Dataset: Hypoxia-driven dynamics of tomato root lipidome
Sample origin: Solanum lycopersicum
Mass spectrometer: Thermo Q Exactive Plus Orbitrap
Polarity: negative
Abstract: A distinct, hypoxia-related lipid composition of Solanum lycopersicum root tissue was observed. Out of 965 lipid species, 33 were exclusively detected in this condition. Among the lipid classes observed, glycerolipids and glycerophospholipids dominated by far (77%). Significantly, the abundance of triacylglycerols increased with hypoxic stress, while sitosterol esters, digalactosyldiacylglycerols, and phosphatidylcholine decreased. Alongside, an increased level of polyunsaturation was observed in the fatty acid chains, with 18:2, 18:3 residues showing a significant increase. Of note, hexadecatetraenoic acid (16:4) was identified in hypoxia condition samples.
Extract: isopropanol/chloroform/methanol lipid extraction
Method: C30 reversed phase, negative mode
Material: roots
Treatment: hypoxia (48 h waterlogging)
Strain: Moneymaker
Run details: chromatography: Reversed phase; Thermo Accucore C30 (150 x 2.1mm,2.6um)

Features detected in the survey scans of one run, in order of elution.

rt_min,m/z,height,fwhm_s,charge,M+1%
17.25,130.9277,1.1e5,7,-,-
17.25,173.9253,1.1e5,26,-,-
17.25,303.8985,9.5e4,13,1,22
17.25,257.9085,8.0e4,39,-,-
17.25,160.9344,7.7e4,15,-,-
17.25,134.9205,7.1e4,41,-,-
17.26,621.3826,6.5e4,10,1,51
17.30,575.3930,3.9e5,9,1,34
17.30,112.9446,1.5e5,5,-,-
17.32,113.0225,2.1e5,5,-,-
17.34,499.3794,9.0e4,10,1,34
17.36,112.9808,1.8e5,6,-,-
17.38,744.5554,4.9e5,11,1,44
17.38,113.0236,1.9e5,5,-,-
17.39,828.5764,3.0e5,11,1,45
17.39,112.9802,2.0e5,18,-,-
17.40,113.0230,1.9e5,2,-,-
17.41,158.9898,9.7e4,10,-,-
17.42,112.9459,1.5e5,2,-,-
17.44,515.4469,2.9e5,13,1,37
17.44,113.0227,2.0e5,4,-,-
17.48,248.9603,3.5e5,12,-,-
17.48,112.9807,1.3e5,5,-,-
17.48,197.9625,9.0e4,29,-,-
17.53,871.6307,7.5e4,8,1,57
17.54,113.0224,1.9e5,2,-,-
17.54,844.6521,1.4e5,11,1,56
17.54,117.9177,1.4e5,6,-,-
17.55,112.9449,1.6e5,9,-,-
17.55,846.6231,1.1e5,14,-,-
17.58,158.9898,9.8e4,16,-,-
17.58,847.6266,6.7e4,15,1,39
17.59,112.9803,1.9e5,5,-,-
17.60,117.9177,2.0e5,6,-,-
17.60,112.9455,1.7e5,8,-,-
17.62,113.9249,3.1e5,11,-,-
17.64,199.8504,7.0e4,19,1,24
17.64,101.9400,5.9e4,31,-,-
17.65,811.5190,2.4e5,9,1,59
17.68,874.6630,2.4e5,14,1,60
